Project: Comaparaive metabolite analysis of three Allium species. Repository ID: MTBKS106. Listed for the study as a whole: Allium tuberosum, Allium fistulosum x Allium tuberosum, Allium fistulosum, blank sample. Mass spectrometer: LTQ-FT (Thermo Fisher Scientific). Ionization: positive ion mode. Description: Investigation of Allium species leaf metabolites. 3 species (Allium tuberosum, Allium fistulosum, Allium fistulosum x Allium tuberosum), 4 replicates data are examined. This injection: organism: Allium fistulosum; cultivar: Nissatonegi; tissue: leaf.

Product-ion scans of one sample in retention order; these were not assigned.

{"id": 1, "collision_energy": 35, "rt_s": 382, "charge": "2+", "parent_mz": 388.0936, "peakList": [[119.0521, 4], [133.0642, 6], [134.2239, 13], [135.1544, 33], [136.1483, 6], [150.9737, 7], [254.9450, 5], [289.0916, 7], [298.0055, 100], [369.8058, 4]]}

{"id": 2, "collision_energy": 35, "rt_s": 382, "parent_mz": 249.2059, "peakList": [[101.1077, 5], [114.9904, 29], [117.0607, 12], [173.0139, 100], [175.0783, 6], [230.9663, 18]]}

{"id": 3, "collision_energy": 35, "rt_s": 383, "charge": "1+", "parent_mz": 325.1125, "peakList": [[127.0989, 11], [135.0922, 5], [145.0570, 10], [163.0278, 11], [229.0578, 10], [247.0433, 6], [253.2026, 5], [259.0907, 13], [268.1959, 100], [269.1878, 16], [271.0701, 21], [289.0298, 56], [306.9031, 14]]}

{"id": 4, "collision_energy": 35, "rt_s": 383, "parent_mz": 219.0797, "peakList": [[120.9853, 13], [132.9742, 11], [140.9661, 23], [147.0522, 17], [157.1405, 16], [158.1790, 9], [159.1356, 42], [161.0544, 59], [163.1458, 22], [173.1000, 57], [175.1315, 100], [177.1278, 17], [184.1414, 52], [187.0212, 74], [191.0142, 86], [201.0765, 70], [202.0860, 63], [204.7888, 14]]}

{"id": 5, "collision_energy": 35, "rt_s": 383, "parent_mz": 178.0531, "peakList": [[88.0417, 100], [91.0167, 14]]}

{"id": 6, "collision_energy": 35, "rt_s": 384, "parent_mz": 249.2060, "peakList": [[101.0887, 5], [115.0609, 30], [116.9743, 10], [173.0476, 100], [175.0388, 7], [231.0604, 17]]}

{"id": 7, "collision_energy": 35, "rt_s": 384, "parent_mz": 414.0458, "peakList": [[255.1791, 33], [266.1841, 54], [268.7302, 37], [271.1640, 31], [285.1696, 33], [308.1387, 28], [324.0379, 90], [339.1288, 97], [346.0621, 29], [347.4188, 35], [353.9286, 40], [355.1118, 21], [367.3987, 57], [377.1437, 70], [381.4479, 32], [395.1938, 94], [395.9212, 100], [397.1573, 22]]}

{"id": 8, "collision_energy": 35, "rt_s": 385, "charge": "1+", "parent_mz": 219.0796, "peakList": [[103.0637, 12], [141.1451, 17], [145.0427, 10], [156.1486, 20], [157.1007, 26], [159.1493, 20], [160.9931, 44], [163.0487, 13], [173.1511, 42], [175.0342, 58], [184.0762, 44], [186.9668, 53], [187.8515, 11], [191.1511, 63], [197.9899, 32], [201.2020, 100], [202.1413, 39], [203.1500, 61]]}

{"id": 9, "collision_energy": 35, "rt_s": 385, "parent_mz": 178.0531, "peakList": [[88.0778, 100], [90.9962, 14]]}

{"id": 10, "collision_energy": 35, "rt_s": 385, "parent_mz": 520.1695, "peakList": [[178.0361, 100], [339.7399, 14], [357.8134, 10], [501.8418, 5]]}

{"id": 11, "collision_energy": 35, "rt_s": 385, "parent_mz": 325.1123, "peakList": [[268.1745, 100], [269.2658, 19], [271.0298, 5], [289.0797, 9], [306.9491, 11]]}

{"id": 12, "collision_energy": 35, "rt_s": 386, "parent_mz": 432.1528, "peakList": [[175.1784, 12], [178.0485, 71], [211.9243, 20], [232.0789, 12], [283.0719, 17], [286.3021, 15], [321.2966, 12], [342.9686, 27], [343.9819, 100], [358.2099, 17], [361.3756, 13], [369.2540, 14], [372.1810, 15], [386.3423, 29], [387.1553, 15], [403.8088, 31], [414.2010, 67], [415.1799, 39]]}

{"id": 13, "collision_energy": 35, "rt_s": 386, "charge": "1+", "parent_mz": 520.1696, "peakList": [[178.0165, 100], [357.1174, 4], [357.8571, 10]]}

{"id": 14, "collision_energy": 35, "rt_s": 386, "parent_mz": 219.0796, "peakList": [[130.1746, 14], [140.9217, 23], [145.0541, 38], [157.0834, 29], [159.0578, 20], [160.9863, 22], [163.0700, 18], [169.1353, 30], [173.1046, 68], [175.0085, 63], [177.1212, 23], [184.0824, 47], [186.9368, 70], [189.0609, 34], [191.0825, 96], [201.0827, 100], [202.2543, 28], [203.1406, 98]]}

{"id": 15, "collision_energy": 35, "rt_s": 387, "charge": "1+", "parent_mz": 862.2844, "peakList": [[474.0089, 81], [582.2843, 29], [699.5743, 91], [813.5258, 100]]}

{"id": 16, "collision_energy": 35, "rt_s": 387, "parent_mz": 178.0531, "peakList": [[88.0246, 100], [91.0847, 14]]}

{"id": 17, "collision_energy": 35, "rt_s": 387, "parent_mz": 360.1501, "peakList": [[127.1064, 5], [163.0948, 5], [180.1235, 4], [198.1112, 6], [276.8741, 5], [289.0400, 17], [306.9607, 12], [324.0990, 12], [324.8774, 100], [342.2145, 12], [342.8390, 56]]}

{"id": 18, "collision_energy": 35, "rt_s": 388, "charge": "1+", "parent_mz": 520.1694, "peakList": [[178.0201, 100], [357.8047, 9]]}

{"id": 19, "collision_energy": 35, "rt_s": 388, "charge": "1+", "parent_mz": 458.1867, "peakList": [[134.1036, 17], [177.9713, 43], [253.1197, 41], [263.7920, 24], [295.9703, 100], [324.7295, 25], [343.0623, 28], [393.2296, 13], [439.8409, 11]]}

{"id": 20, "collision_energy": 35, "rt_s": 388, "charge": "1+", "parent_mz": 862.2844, "peakList": [[744.9738, 100]]}

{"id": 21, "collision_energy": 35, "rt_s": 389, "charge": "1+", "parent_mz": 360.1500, "peakList": [[127.0280, 6], [145.0214, 3], [163.0441, 5], [180.1049, 5], [198.0965, 8], [288.7872, 22], [306.8289, 19], [324.2730, 38], [325.0182, 100], [341.9748, 11], [342.7780, 78]]}

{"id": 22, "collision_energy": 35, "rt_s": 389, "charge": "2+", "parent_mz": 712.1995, "peakList": [[289.0890, 7], [369.9853, 24], [540.9631, 100], [576.8895, 8], [738.9217, 25]]}

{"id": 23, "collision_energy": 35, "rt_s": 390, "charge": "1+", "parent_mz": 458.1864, "peakList": [[134.1228, 88], [248.9587, 34], [278.1430, 99], [325.2597, 100], [351.9572, 75], [369.1426, 75], [422.6864, 56]]}

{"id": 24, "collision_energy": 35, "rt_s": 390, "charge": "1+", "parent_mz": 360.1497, "peakList": [[127.1257, 3], [145.0056, 4], [163.0426, 5], [180.0494, 5], [198.1501, 5], [258.9260, 4], [276.7021, 4], [288.8190, 15], [306.2057, 4], [306.9145, 8], [324.7050, 100], [342.1793, 9], [342.8400, 53]]}

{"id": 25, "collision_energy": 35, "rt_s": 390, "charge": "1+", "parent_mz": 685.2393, "peakList": [[251.2470, 8], [285.7733, 11], [325.3375, 6], [340.9189, 50], [342.1035, 47], [356.0480, 26], [397.2183, 7], [429.0571, 100], [430.0728, 49], [446.1518, 21], [487.5573, 14], [491.2383, 16], [505.0034, 7], [514.4991, 8], [536.3904, 14], [665.8289, 6], [667.8616, 25], [668.7100, 12]]}

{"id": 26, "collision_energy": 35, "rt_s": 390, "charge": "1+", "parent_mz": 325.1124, "peakList": [[127.1370, 14], [144.9663, 13], [162.9155, 27], [222.9123, 4], [246.9941, 4], [253.0277, 11], [259.0912, 16], [268.1827, 78], [269.1753, 18], [271.0662, 41], [289.0744, 100], [307.0226, 10]]}

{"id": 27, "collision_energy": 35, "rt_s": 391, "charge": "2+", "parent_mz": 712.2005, "peakList": [[288.8922, 9], [369.2147, 6], [369.9454, 26], [540.1520, 20], [540.8657, 100], [577.0139, 4], [736.9644, 4], [739.0023, 20]]}

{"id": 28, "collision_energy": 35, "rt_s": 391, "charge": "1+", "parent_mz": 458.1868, "peakList": [[134.1765, 39], [233.2602, 74], [277.1464, 24], [278.2472, 39], [342.3559, 100], [438.9842, 87]]}

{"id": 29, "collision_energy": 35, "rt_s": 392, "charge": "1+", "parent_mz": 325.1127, "peakList": [[127.0933, 9], [145.0551, 12], [163.1408, 15], [216.9661, 4], [223.1558, 3], [247.0264, 5], [252.9703, 10], [258.7281, 15], [268.1394, 52], [269.1639, 13], [271.0912, 26], [288.2124, 12], [288.8894, 100], [307.1180, 6]]}

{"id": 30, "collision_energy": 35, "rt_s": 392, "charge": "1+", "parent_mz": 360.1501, "peakList": [[127.1420, 4], [145.0176, 4], [162.9592, 7], [180.1226, 8], [198.0865, 6], [258.7700, 4], [276.7249, 9], [288.8163, 21], [306.7913, 16], [324.2725, 29], [324.8779, 100], [342.1169, 17], [342.9046, 68]]}

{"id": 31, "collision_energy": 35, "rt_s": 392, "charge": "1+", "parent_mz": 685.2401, "peakList": [[294.9800, 4], [325.1242, 34], [340.9863, 53], [342.0768, 25], [343.2985, 4], [355.3796, 18], [356.0969, 21], [360.0439, 6], [428.9335, 57], [430.0368, 100], [475.8234, 5], [535.1539, 11], [668.9395, 8]]}

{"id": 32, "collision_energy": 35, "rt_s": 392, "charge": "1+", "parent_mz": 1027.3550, "peakList": [[365.6493, 66], [582.2084, 100], [598.2269, 55]]}

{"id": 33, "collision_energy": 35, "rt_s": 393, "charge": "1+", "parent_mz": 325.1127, "peakList": [[127.1093, 11], [145.0393, 12], [162.9380, 17], [223.0580, 3], [247.0394, 3], [253.0986, 8], [258.1380, 3], [258.9898, 11], [268.1539, 73], [269.1672, 14], [271.0719, 27], [288.8195, 100], [306.9074, 6]]}

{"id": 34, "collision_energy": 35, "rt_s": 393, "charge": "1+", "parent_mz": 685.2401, "peakList": [[206.9852, 9], [220.9013, 7], [268.2749, 15], [281.0932, 8], [324.9564, 7], [340.9517, 51], [342.1287, 32], [343.1207, 10], [355.0465, 31], [356.1136, 32], [358.9665, 10], [402.2363, 5], [429.1873, 45], [430.1034, 100], [491.1825, 7], [505.2750, 15], [556.2975, 11], [667.8542, 27]]}

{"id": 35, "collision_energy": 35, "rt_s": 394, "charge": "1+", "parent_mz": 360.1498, "peakList": [[127.0507, 6], [145.1373, 5], [163.0585, 6], [180.0685, 10], [198.0874, 6], [258.7685, 4], [288.9328, 20], [306.7661, 15], [324.3929, 47], [325.0605, 100], [342.7227, 86]]}

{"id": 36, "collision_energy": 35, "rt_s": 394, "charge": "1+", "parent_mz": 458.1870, "peakList": [[213.9994, 17], [247.2186, 32], [250.9738, 27], [355.0930, 38], [370.3477, 18], [380.1750, 20], [398.0270, 32], [438.2211, 17], [439.4710, 100]]}

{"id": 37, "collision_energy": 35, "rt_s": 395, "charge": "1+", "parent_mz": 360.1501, "peakList": [[127.1359, 6], [144.9461, 4], [162.9245, 5], [180.0444, 8], [198.0717, 5], [276.7388, 7], [288.9035, 17], [306.7843, 13], [324.1743, 26], [324.8385, 100], [342.6994, 68]]}

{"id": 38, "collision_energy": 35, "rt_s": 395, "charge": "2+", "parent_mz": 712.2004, "peakList": [[289.1238, 7], [370.0667, 20], [397.0212, 5], [541.0005, 100], [576.7914, 6], [738.9412, 23]]}

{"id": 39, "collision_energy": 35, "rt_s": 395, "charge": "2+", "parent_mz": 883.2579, "peakList": [[337.0744, 17], [370.1246, 20], [540.8892, 100], [576.9487, 16], [601.2429, 17], [711.8454, 85], [721.0916, 49], [792.8554, 9], [794.3151, 39]]}

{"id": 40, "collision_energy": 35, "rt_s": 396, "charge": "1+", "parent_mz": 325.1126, "peakList": [[127.1121, 9], [144.9458, 13], [162.9592, 16], [212.2333, 4], [247.0183, 4], [253.0724, 7], [258.8126, 11], [268.1457, 100], [269.1780, 16], [271.0134, 22], [288.1838, 10], [288.8884, 79], [307.0343, 6]]}

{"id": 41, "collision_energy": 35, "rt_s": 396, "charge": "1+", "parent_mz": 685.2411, "peakList": [[267.1248, 10], [267.9987, 7], [280.7448, 11], [324.9160, 35], [341.2886, 44], [342.1206, 28], [343.1371, 11], [355.1884, 13], [355.9222, 17], [428.8552, 65], [429.8983, 100], [444.7630, 10], [449.2552, 9], [489.8585, 8], [542.8585, 27], [662.8305, 12], [668.1345, 17], [668.7919, 6]]}

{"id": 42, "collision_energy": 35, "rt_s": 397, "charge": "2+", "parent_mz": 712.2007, "peakList": [[289.0178, 9], [370.0991, 30], [397.0114, 3], [540.9648, 100], [577.0202, 7], [738.9696, 28]]}

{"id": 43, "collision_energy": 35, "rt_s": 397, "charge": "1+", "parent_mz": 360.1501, "peakList": [[127.0985, 6], [145.0533, 4], [163.0343, 6], [180.0899, 6], [198.1682, 6], [258.8618, 5], [276.8782, 6], [288.9343, 18], [306.1667, 7], [306.9995, 11], [324.2698, 29], [324.8804, 100], [342.1678, 9], [342.7944, 69]]}

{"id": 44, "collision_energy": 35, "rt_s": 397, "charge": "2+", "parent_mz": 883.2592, "peakList": [[289.3073, 67], [471.2093, 10], [541.1434, 100], [712.0700, 68], [811.0261, 40], [864.8634, 17]]}

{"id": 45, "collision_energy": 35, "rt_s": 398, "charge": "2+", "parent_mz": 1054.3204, "peakList": [[982.8165, 100]]}

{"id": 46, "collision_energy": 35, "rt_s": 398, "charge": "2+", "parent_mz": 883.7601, "peakList": [[541.0281, 44], [711.9947, 100], [738.9109, 10]]}

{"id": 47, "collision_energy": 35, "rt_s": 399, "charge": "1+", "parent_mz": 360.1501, "peakList": [[127.0929, 4], [145.0099, 4], [163.0025, 7], [180.0469, 5], [198.1119, 6], [276.8687, 6], [289.0105, 15], [306.9026, 14], [324.2259, 24], [324.9698, 100], [342.2961, 23], [342.9074, 54]]}

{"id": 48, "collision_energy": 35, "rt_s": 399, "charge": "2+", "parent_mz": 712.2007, "peakList": [[289.0164, 5], [369.9279, 23], [540.9144, 100], [576.9451, 4], [738.3089, 3], [738.9722, 22]]}

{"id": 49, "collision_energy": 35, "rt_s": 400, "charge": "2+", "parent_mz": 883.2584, "peakList": [[370.1467, 32], [459.7253, 58], [481.2720, 20], [540.7189, 24], [609.5176, 22], [711.4586, 100], [721.3540, 28], [739.0571, 54], [754.3826, 21], [841.0969, 15]]}

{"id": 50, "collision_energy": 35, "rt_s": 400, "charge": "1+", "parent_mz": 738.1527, "peakList": [[276.1008, 35], [294.1226, 55], [305.1068, 32], [395.7650, 40], [413.7222, 23], [455.9860, 26], [485.5621, 35], [486.3085, 17], [515.9870, 32], [523.9734, 42], [532.2690, 14], [557.8729, 39], [566.8660, 15], [571.8797, 14], [575.1313, 100], [618.1146, 15], [681.0842, 14], [723.1552, 51]]}

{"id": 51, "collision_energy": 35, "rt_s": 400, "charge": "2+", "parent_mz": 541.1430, "peakList": [[279.9237, 6], [288.8903, 28], [324.8963, 5], [369.9322, 100], [396.9538, 8], [451.1086, 3], [486.7023, 4], [509.6557, 3], [516.6537, 4], [525.8033, 4], [558.8516, 5], [576.9105, 23], [736.3394, 21], [737.0767, 14], [738.8763, 77]]}

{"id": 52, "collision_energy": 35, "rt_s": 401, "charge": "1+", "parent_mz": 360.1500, "peakList": [[127.0656, 4], [145.0334, 4], [162.9713, 6], [180.1682, 6], [198.0904, 7], [276.7823, 6], [288.9059, 17], [306.3356, 4], [306.9752, 10], [324.1440, 21], [324.8754, 100], [342.1181, 14], [342.9081, 69]]}

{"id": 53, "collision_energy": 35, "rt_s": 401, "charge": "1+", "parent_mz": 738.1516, "peakList": [[275.8252, 5], [294.0018, 21], [325.2822, 6], [394.9775, 19], [396.2186, 12], [396.8380, 10], [413.8356, 21], [427.1124, 7], [456.1541, 18], [485.8515, 23], [500.4916, 11], [501.2804, 20], [515.7892, 38], [575.9487, 100], [586.7059, 37], [677.9484, 10], [723.1508, 28], [723.9367, 19]]}

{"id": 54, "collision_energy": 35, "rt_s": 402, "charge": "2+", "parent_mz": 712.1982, "peakList": [[289.0416, 5], [314.0564, 4], [370.0344, 48], [396.8348, 5], [402.0023, 5], [459.8010, 8], [468.2928, 19], [486.6413, 6], [520.0333, 3], [540.3066, 17], [541.0198, 100], [543.1665, 4], [581.3485, 8], [637.9748, 10], [739.0798, 10], [1081.1699, 7], [1161.5250, 5]]}

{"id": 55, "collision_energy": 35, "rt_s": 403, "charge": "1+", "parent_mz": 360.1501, "peakList": [[127.1580, 5], [145.0742, 4], [162.9750, 5], [180.0661, 6], [198.0819, 5], [276.8769, 5], [289.0596, 16], [306.6801, 12], [324.0230, 13], [324.9373, 100], [342.2347, 16], [342.8838, 55]]}

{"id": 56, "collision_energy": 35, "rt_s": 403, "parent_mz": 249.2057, "peakList": [[101.1025, 6], [115.0284, 27], [117.0110, 14], [172.9653, 100], [174.9643, 11], [189.1548, 3], [203.0574, 3], [205.0071, 11], [206.0386, 5], [213.1899, 4], [220.9468, 3], [222.8798, 4], [231.0443, 25], [232.1527, 3]]}

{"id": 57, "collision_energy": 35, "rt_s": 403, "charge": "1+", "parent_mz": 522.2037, "peakList": [[162.9498, 4], [271.1082, 4], [283.1722, 5], [288.8098, 24], [306.7966, 6], [324.9059, 100], [342.7816, 78], [415.6940, 4], [486.6688, 35], [503.3234, 5], [504.5638, 21], [505.7862, 6]]}

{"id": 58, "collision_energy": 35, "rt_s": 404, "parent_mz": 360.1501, "peakList": [[127.0592, 4], [145.0852, 4], [163.0145, 5], [180.0199, 3], [198.0267, 6], [276.7048, 7], [288.9822, 13], [306.9534, 8], [324.7861, 100], [342.0696, 15], [342.8604, 53]]}

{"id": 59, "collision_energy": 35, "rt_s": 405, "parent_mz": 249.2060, "peakList": [[101.0081, 7], [114.9854, 38], [116.9884, 12], [173.0184, 100], [175.0109, 6], [204.9661, 6], [231.0915, 23]]}

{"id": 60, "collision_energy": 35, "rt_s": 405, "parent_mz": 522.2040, "peakList": [[163.0172, 3], [259.0450, 4], [281.2267, 3], [282.1674, 4], [283.2513, 5], [284.2916, 4], [288.8791, 26], [307.0358, 4], [324.3341, 15], [325.0010, 100], [342.8599, 67], [486.1156, 6], [486.7808, 22], [503.6887, 5], [504.5416, 18], [505.8292, 6]]}

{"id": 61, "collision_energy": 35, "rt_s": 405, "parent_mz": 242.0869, "peakList": [[189.0891, 15], [207.0429, 8], [210.0305, 5], [221.0582, 3], [223.9624, 100], [224.8850, 37]]}

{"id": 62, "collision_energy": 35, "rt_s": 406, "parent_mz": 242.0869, "peakList": [[123.0238, 6], [188.9146, 18], [196.2234, 3], [198.1238, 5], [207.0332, 19], [210.0419, 10], [213.9226, 5], [224.0064, 100], [225.0156, 59]]}

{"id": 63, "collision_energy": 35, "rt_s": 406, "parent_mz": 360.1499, "peakList": [[127.1208, 4], [145.0300, 5], [163.0355, 6], [180.0879, 7], [198.1705, 9], [258.1161, 4], [258.7977, 7], [288.8533, 15], [306.2056, 3], [306.8688, 16], [324.2065, 27], [324.9010, 100], [328.9991, 3], [341.3356, 8], [342.2965, 26], [343.0128, 54]]}

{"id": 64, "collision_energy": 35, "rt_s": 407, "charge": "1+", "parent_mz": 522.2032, "peakList": [[163.0259, 8], [246.9847, 4], [258.7998, 3], [270.9586, 7], [282.1274, 7], [283.2513, 5], [288.2683, 5], [288.9474, 24], [307.0436, 7], [324.3170, 15], [325.0293, 100], [342.1868, 27], [342.9254, 59], [486.1679, 11], [486.8541, 34], [504.0389, 13], [504.7150, 26], [506.0083, 13]]}

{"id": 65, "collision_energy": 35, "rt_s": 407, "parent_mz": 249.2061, "peakList": [[86.0896, 11], [101.1032, 7], [114.9762, 36], [117.0057, 15], [148.1585, 11], [169.9801, 3], [173.0459, 100], [175.1234, 5], [203.0859, 8], [205.1263, 12], [213.0833, 4], [230.9462, 50]]}

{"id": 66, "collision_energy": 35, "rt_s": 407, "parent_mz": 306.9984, "peakList": [[219.1601, 3], [232.9582, 4], [247.0471, 4], [260.9594, 99], [262.9890, 4], [274.8708, 100], [277.0520, 16], [279.0117, 12], [288.2343, 7], [289.1008, 18]]}

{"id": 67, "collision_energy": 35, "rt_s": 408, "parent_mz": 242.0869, "peakList": [[152.1297, 3], [158.1418, 3], [189.0019, 9], [195.9942, 9], [207.1829, 8], [210.0860, 4], [214.2163, 3], [224.0346, 100], [224.9785, 28]]}

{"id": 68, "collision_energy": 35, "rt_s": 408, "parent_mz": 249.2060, "peakList": [[86.0902, 4], [101.0170, 18], [114.9787, 86], [117.0486, 33], [132.9472, 4], [148.1621, 26], [159.1537, 5], [170.0015, 10], [174.9799, 20], [190.9818, 4], [193.0513, 4], [203.0570, 6], [205.2168, 12], [213.1883, 9], [223.0521, 4], [231.0168, 100], [232.0614, 3]]}

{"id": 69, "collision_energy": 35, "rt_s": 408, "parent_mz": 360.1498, "peakList": [[127.1623, 7], [136.1023, 5], [145.1164, 7], [163.0301, 5], [164.0234, 5], [180.0537, 6], [181.0493, 6], [258.9884, 9], [276.8886, 7], [288.9812, 25], [307.0763, 13], [314.0433, 8], [324.3559, 80], [325.0246, 100], [329.9329, 6], [332.8243, 5], [342.1306, 53], [342.8496, 92]]}

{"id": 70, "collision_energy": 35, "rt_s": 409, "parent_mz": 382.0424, "peakList": [[314.1013, 100]]}

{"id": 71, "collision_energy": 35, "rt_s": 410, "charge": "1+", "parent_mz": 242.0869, "peakList": [[189.0010, 13], [205.1883, 4], [207.0006, 10], [224.0443, 100], [225.0005, 42]]}

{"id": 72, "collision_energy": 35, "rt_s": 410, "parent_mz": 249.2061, "peakList": [[115.0885, 34], [117.1124, 13], [148.1178, 17], [170.1462, 6], [173.0484, 100], [174.9873, 6], [203.1782, 5], [205.1433, 5], [213.0783, 6], [231.0256, 52]]}

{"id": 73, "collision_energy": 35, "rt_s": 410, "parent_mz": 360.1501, "peakList": [[119.0484, 23], [136.0612, 37], [145.0723, 7], [162.9355, 7], [180.9077, 5], [245.1795, 6], [247.2077, 4], [272.1862, 5], [288.1398, 7], [289.0605, 13], [306.8658, 15], [314.0695, 7], [324.8130, 100], [329.7845, 7], [331.3220, 5], [341.8400, 47], [342.8886, 56], [351.3787, 4]]}

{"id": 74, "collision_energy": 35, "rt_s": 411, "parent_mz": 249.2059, "peakList": [[101.0864, 4], [114.9788, 31], [117.0637, 11], [148.0839, 14], [170.1847, 4], [173.1289, 100], [174.9794, 6], [203.1464, 4], [231.0132, 39]]}
